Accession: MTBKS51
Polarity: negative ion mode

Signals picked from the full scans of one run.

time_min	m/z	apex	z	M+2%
15.44	341.713	1.3e1	-	-
15.45	118.926	3.4e1	-	-
15.45	308.752	2.3e1	-	-
15.45	707.453	2.2e1	-	-
15.45	395.257	1.7e1	-	-
15.45	169.878	1.5e1	-	-
15.46	485.273	2.7e1	-	-
15.46	197.809	1.0e1	-	-
15.46	710.457	7.1e0	-	-
15.47	210.824	1.7e1	-	-
15.48	586.374	8.1e0	-	-
15.48	189.855	1.3e1	-	-
15.49	705.445	2.3e1	-	-
15.49	258.795	8.1e0	-	-
15.49	917.375	7.9e0	-	-
15.49	474.626	5.1e0	-	-
15.50	135.898	1.3e1	-	-
15.50	759.456	1.1e1	-	-
15.51	407.271	1.7e1	-	-
15.51	339.197	1.4e1	-	-
15.51	183.861	1.3e1	-	-
15.51	145.923	1.1e1	-	-
15.51	319.783	4.2e0	-	-
15.52	485.284	3.3e1	-	-
15.52	299.786	1.7e1	-	-
15.52	806.610	1.0e1	-	-
15.53	197.855	1.6e1	-	-
15.53	505.190	1.4e1	-	-
15.53	114.935	3.8e1	-	-
15.53	263.156	1.2e1	-	-
15.54	184.863	2.7e1	-	-
15.54	310.744	1.3e1	-	-
15.54	343.714	1.0e1	-	-
15.55	451.318	1.5e1	-	-
15.55	316.774	1.5e1	-	-
15.55	217.857	1.3e1	-	-
15.56	102.933	1.9e1	-	-
15.57	112.985	3.7e1	-	-
15.59	136.893	3.9e1	-	-
15.59	293.181	3.8e1	-	-
15.59	273.782	8.1e0	-	-
15.59	292.770	6.1e0	-	-
15.60	197.861	1.6e1	-	-
15.60	123.903	1.5e1	-	-
15.60	109.942	8.1e0	-	-
15.61	299.776	1.8e1	-	-
15.61	102.949	1.0e1	-	-
15.62	713.179	2.5e1	-	-
15.64	325.185	3.6e1	-	-
15.64	114.931	3.4e1	-	-
15.64	628.451	1.0e1	-	-
15.64	274.787	2.8e1	-	-
15.64	154.939	7.4e0	-	-
15.65	144.922	3.8e1	-	-
15.65	381.277	3.1e1	-	-
15.65	160.921	8.1e0	-	-
15.66	374.714	2.1e1	-	-
15.66	457.321	1.6e1	-	-
15.66	141.925	8.8e0	-	-
15.67	184.858	2.5e1	-	-
15.67	234.818	2.4e1	-	-
15.68	317.777	8.1e0	-	-
15.69	123.902	1.1e1	-	-
15.70	714.173	1.4e1	-	-
15.70	376.711	1.4e1	-	-
15.70	383.699	1.2e1	-	-
15.70	184.865	3.1e1	-	-
15.70	532.111	6.1e0	-	-
15.72	293.176	3.0e1	-	-
15.72	292.766	8.3e0	-	-
15.73	201.856	2.7e1	-	-
15.73	272.791	2.1e1	-	-
15.73	109.935	6.1e0	-	-
15.74	144.923	3.9e1	-	-
15.74	638.147	9.1e0	-	-
15.75	276.788	1.9e1	-	-
15.75	806.619	1.1e1	-	-
15.75	759.636	6.1e0	-	-
15.75	208.829	1.7e1	-	-
15.75	494.108	1.6e1	-	-
15.75	183.855	1.4e1	-	-
15.76	217.855	1.7e1	-	-
15.77	125.930	4.1e1	-	-
15.77	216.853	3.6e1	-	-
15.77	274.788	2.2e1	-	-
15.78	1031.509	1.9e1	-	-
15.79	913.584	3.4e1	-	-
15.79	961.599	3.2e1	-	-
15.79	241.798	8.9e0	-	-
15.79	318.775	5.1e0	-	-
15.80	102.935	2.1e1	-	-
15.80	676.946	6.1e0	-	-
15.80	113.926	3.9e1	-	-
15.80	713.168	2.5e1	-	-
15.81	118.928	2.5e1	-	-
15.81	403.160	1.4e1	-	-
15.81	145.918	1.1e1	-	-
15.82	406.269	3.6e1	-	-
15.82	356.166	2.1e1	-	-
15.82	395.252	1.7e1	-	-
15.82	914.600	1.7e1	-	-
15.83	293.176	4.1e1	-	-
15.83	136.893	4.0e1	-	-
15.83	406.275	3.6e1	-	-
15.83	409.264	2.5e1	-	-
15.83	481.332	1.8e1	-	-
15.83	218.827	1.8e1	-	-
15.83	501.110	1.1e1	-	-
15.84	465.326	1.7e1	-	-
15.84	299.254	9.3e0	-	-
15.85	255.236	2.3e1	-	-
15.85	208.830	1.9e1	-	-
15.85	374.711	1.7e1	-	-
15.85	183.857	1.5e1	-	-
15.86	357.159	2.7e1	-	-
15.86	174.861	2.0e1	-	-
15.86	222.838	9.1e0	-	-
15.86	376.694	7.1e0	-	-
15.87	197.863	1.5e1	-	-
15.87	169.878	8.3e0	-	-
15.87	120.903	7.1e0	-	-
15.88	263.164	2.1e1	-	-
15.88	198.867	1.8e1	-	-
15.88	102.929	1.3e1	-	-
15.89	216.849	3.9e1	-	-
15.91	457.318	9.1e0	-	-
15.92	184.859	2.7e1	-	-
15.92	465.341	2.0e1	-	-
15.92	572.441	5.6e0	-	-
15.93	144.923	4.1e1	-	-
15.94	406.264	4.1e1	-	-
15.94	925.206	2.8e1	-	-
15.94	114.937	2.6e1	-	-
15.94	381.174	1.7e1	-	-
15.95	114.933	3.5e1	-	-
15.95	701.502	1.8e1	-	-
15.95	406.678	1.5e1	-	-
15.95	202.858	1.3e1	-	-
15.95	135.894	1.2e1	-	-
15.95	297.775	8.2e0	-	-
15.97	499.363	2.8e1	-	-
15.97	126.931	1.0e1	-	-
15.97	713.185	2.8e1	-	-
15.97	705.450	2.1e1	-	-
15.97	395.240	1.4e1	-	-
15.97	123.905	1.3e1	-	-
15.98	208.821	1.4e1	-	-
15.99	274.794	2.0e1	-	-
15.99	169.873	9.1e0	-	-
16.00	925.224	2.6e1	-	-
16.00	707.458	2.3e1	-	-
16.01	406.271	3.8e1	-	-
16.01	195.805	1.1e1	-	-
16.02	160.847	1.7e1	-	-
16.02	343.728	7.1e0	-	-
16.02	234.817	3.8e1	-	-
16.02	184.864	2.8e1	-	-
16.02	692.532	1.0e1	-	-
16.03	114.935	3.1e1	-	-
16.05	172.868	1.1e1	-	-
16.05	145.924	8.1e0	-	-
16.06	409.277	2.5e1	-	-
16.06	162.841	1.8e1	-	-
16.06	355.159	1.5e1	-	-
16.07	184.859	3.3e1	-	-
16.07	465.331	1.6e1	-	-
16.07	185.866	1.2e1	-	-
16.07	183.860	1.2e1	-	-
16.07	284.789	9.1e0	-	-
16.08	201.856	4.0e1	-	-
16.08	198.861	2.2e1	-	-
16.08	325.182	3.0e1	-	-
16.08	656.498	1.7e1	-	-
16.09	197.807	1.9e1	-	-
16.09	627.421	1.6e1	-	-
16.09	425.368	1.5e1	-	-
16.10	713.190	3.1e1	-	-
16.10	195.811	1.8e1	-	-
16.10	374.717	1.3e1	-	-
16.11	505.188	1.0e1	-	-
16.12	114.939	2.5e1	-	-
16.12	409.264	1.4e1	-	-
16.12	408.673	1.2e1	-	-
16.13	641.435	1.3e1	-	-
16.13	169.872	8.1e0	-	-
16.13	485.273	1.9e1	-	-
16.13	407.270	1.7e1	-	-
16.13	433.323	1.3e1	-	-
16.13	374.723	1.2e1	-	-
16.14	325.183	2.9e1	-	-
16.14	466.326	9.5e0	-	-
16.18	293.178	3.4e1	-	-
16.18	573.420	2.1e1	-	-
16.18	102.936	1.9e1	-	-
16.18	714.170	1.7e1	-	-
16.18	274.787	1.5e1	-	-
16.18	222.839	1.0e1	-	-
16.18	172.865	9.5e0	-	-
16.18	597.419	5.1e0	-	-
16.19	407.262	1.3e1	-	-
16.19	467.319	2.9e1	-	-
16.20	709.541	1.3e1	-	-
16.20	697.480	1.2e1	-	-
16.20	276.796	9.2e0	-	-
16.20	141.930	6.7e0	-	-
16.21	125.928	3.5e1	-	-
16.21	182.987	1.0e1	-	-
16.21	903.674	7.1e0	-	-
16.22	494.109	8.1e0	-	-
16.23	123.903	1.6e1	-	-
16.23	198.857	1.6e1	-	-
16.23	118.895	8.3e0	-	-
16.23	308.752	7.1e0	-	-
16.23	209.829	4.9e0	-	-
16.24	195.810	2.1e1	-	-
16.24	174.866	1.2e1	-	-
16.24	507.369	8.9e0	-	-
16.24	645.511	7.1e0	-	-
16.24	316.784	7.1e0	-	-
16.25	805.602	2.7e1	-	-
16.26	293.181	3.4e1	-	-
16.26	184.864	3.3e1	-	-
16.26	627.432	2.3e1	-	-
16.26	960.602	1.0e1	-	-
16.26	807.423	5.1e0	-	-
16.27	201.854	3.6e1	-	-
16.27	195.813	2.1e1	-	-
16.27	699.504	1.4e1	-	-
16.27	339.200	1.1e1	-	-
16.27	808.393	1.0e1	-	-
16.27	590.395	9.1e0	-	-
16.28	806.621	2.4e1	-	-
16.28	216.845	2.0e1	-	-
16.28	750.504	5.1e0	-	-
16.29	263.171	1.9e1	-	-
16.29	407.266	1.7e1	-	-
16.29	222.842	1.3e1	-	-
16.30	234.823	3.5e1	-	-
16.30	599.384	9.8e0	-	-
16.30	160.842	1.9e1	-	-
16.30	759.614	1.3e1	-	-
16.31	902.666	1.4e1	-	-
16.31	118.930	1.2e1	-	-
16.31	468.331	7.1e0	-	-
16.32	845.608	8.3e0	-	-
16.32	146.929	5.1e0	-	-
16.33	625.269	2.9e1	-	-
16.33	672.272	2.6e1	-	-
16.33	486.302	9.1e0	-	-
16.33	482.332	8.1e0	-	-
16.33	722.176	5.4e0	-	-
16.34	673.258	3.4e1	-	-
16.34	639.260	3.0e1	-	-
16.34	657.238	2.2e1	-	-
16.34	652.260	2.1e1	-	-
16.34	597.406	9.6e0	-	-
16.35	687.258	4.1e1	-	-
16.35	621.271	3.3e1	-	-
16.35	625.255	3.2e1	-	-
16.35	413.131	1.4e1	-	-
16.35	782.380	6.1e0	-	-
16.35	665.240	2.4e1	-	-
16.36	674.278	1.4e1	-	-
16.36	766.444	5.1e0	-	-
16.37	763.459	2.5e1	-	-
16.38	705.437	2.2e1	-	-
16.38	970.533	2.1e1	-	-
16.38	655.433	1.9e1	-	-
16.39	101.933	3.7e1	-	-
16.39	759.619	1.1e1	-	-
16.39	669.501	1.1e1	-	-
16.39	125.897	1.1e1	-	-
16.39	808.365	6.1e0	-	-
16.40	888.690	1.2e1	-	-
16.41	198.866	1.9e1	-	-
16.41	902.664	1.7e1	-	-
16.41	407.266	1.4e1	-	-
16.41	815.409	1.1e1	-	-
16.41	184.859	2.5e1	-	-
16.42	125.928	3.0e1	-	-
16.42	709.554	1.1e1	-	-
16.43	685.483	2.4e1	-	-
16.43	667.491	1.1e1	-	-
16.44	218.822	2.4e1	-	-
16.44	574.433	1.9e1	-	-
16.44	812.379	9.1e0	-	-
16.44	183.853	7.1e0	-	-
16.45	263.166	2.0e1	-	-
16.46	713.175	2.9e1	-	-
16.46	901.659	2.5e1	-	-
16.46	695.536	1.2e1	-	-
16.46	120.894	7.1e0	-	-
16.46	249.143	6.1e0	-	-
16.47	201.858	3.8e1	-	-
16.47	406.267	3.8e1	-	-
16.48	162.841	2.1e1	-	-
16.49	757.420	2.7e1	-	-
16.49	641.426	1.9e1	-	-
16.49	614.460	1.8e1	-	-
16.49	102.940	1.7e1	-	-
16.49	903.650	1.4e1	-	-
16.49	199.796	1.2e1	-	-
16.50	184.867	2.9e1	-	-
16.50	407.272	1.4e1	-	-
16.50	118.897	1.1e1	-	-
16.50	123.907	7.1e0	-	-
16.52	195.812	2.4e1	-	-
16.52	218.824	2.4e1	-	-
16.52	682.497	1.5e1	-	-
16.52	182.988	1.1e1	-	-
16.52	790.225	7.1e0	-	-
16.52	926.216	2.1e1	-	-
16.52	120.999	2.1e1	-	-
16.52	466.359	1.3e1	-	-
16.52	118.926	1.2e1	-	-
16.52	132.866	1.1e1	-	-
16.52	457.308	1.0e1	-	-
16.53	144.921	4.1e1	-	-
16.53	711.499	2.9e1	-	-
16.54	234.819	3.5e1	-	-
16.54	197.811	3.3e1	-	-
16.54	524.343	2.5e1	-	-
16.54	160.843	2.4e1	-	-
16.54	120.996	2.3e1	-	-
16.55	198.865	1.0e1	-	-
16.55	183.860	8.1e0	-	-
16.55	123.902	7.1e0	-	-
16.55	125.899	6.9e0	-	-
16.56	779.437	2.4e1	-	-
16.56	670.479	2.1e1	-	-
16.57	114.932	1.6e1	-	-
16.57	153.871	6.1e0	-	-
16.57	709.554	1.2e1	-	-
16.58	779.625	5.1e0	-	-
16.59	201.859	2.7e1	-	-
16.59	959.600	1.2e1	-	-
16.59	132.990	7.6e0	-	-
16.60	144.927	3.1e1	-	-
16.60	645.534	8.1e0	-	-
16.60	881.400	6.1e0	-	-
16.61	125.928	2.2e1	-	-
16.61	481.324	2.0e1	-	-
16.63	901.680	2.9e1	-	-
16.63	915.662	8.8e0	-	-
16.64	495.325	3.1e1	-	-
16.64	325.180	2.6e1	-	-
16.64	793.637	7.2e0	-	-
16.66	759.593	1.8e1	-	-
16.66	959.553	5.1e0	-	-
16.67	925.223	2.9e1	-	-
16.67	135.891	1.4e1	-	-
16.67	705.443	8.4e0	-	-
16.67	696.536	7.1e0	-	-
16.68	125.932	2.1e1	-	-
16.68	713.195	3.3e1	-	-
16.68	482.333	7.1e0	-	-
16.69	216.850	1.6e1	-	-
16.69	714.477	1.5e1	-	-
16.70	182.990	1.4e1	-	-
16.70	197.860	9.1e0	-	-
16.70	642.429	6.1e0	-	-
16.72	144.924	4.1e1	-	-
16.72	263.166	2.0e1	-	-
16.72	132.872	1.3e1	-	-
16.73	759.607	2.0e1	-	-
16.74	713.487	2.4e1	-	-
16.74	509.317	2.0e1	-	-
16.74	795.603	8.1e0	-	-
16.74	713.176	3.2e1	-	-
16.74	523.345	1.4e1	-	-
16.75	808.661	9.4e0	-	-
16.75	625.443	5.1e0	-	-
16.76	135.896	1.7e1	-	-
16.76	125.928	1.6e1	-	-
16.76	1001.262	1.0e1	-	-
16.78	691.530	1.9e1	-	-
16.79	683.507	3.7e1	-	-
16.79	293.185	1.6e1	-	-
16.79	903.677	1.3e1	-	-
16.79	806.624	3.9e1	-	-
16.79	406.268	3.3e1	-	-
16.79	135.900	2.2e1	-	-
16.79	256.092	5.1e0	-	-
16.79	150.889	5.1e0	-	-
16.80	218.823	2.8e1	-	-
16.80	807.605	2.2e1	-	-
16.80	137.889	1.1e1	-	-
16.80	132.922	1.0e1	-	-
16.81	572.434	3.9e1	-	-
16.81	671.502	1.4e1	-	-
16.81	733.498	8.0e0	-	-
16.82	465.342	3.9e1	-	-
16.82	407.270	1.3e1	-	-
16.82	654.496	7.1e0	-	-
16.83	684.513	2.5e1	-	-
16.83	201.858	2.4e1	-	-
16.83	681.530	1.7e1	-	-
16.83	808.632	1.3e1	-	-
16.83	761.601	9.5e0	-	-
16.83	694.530	9.1e0	-	-
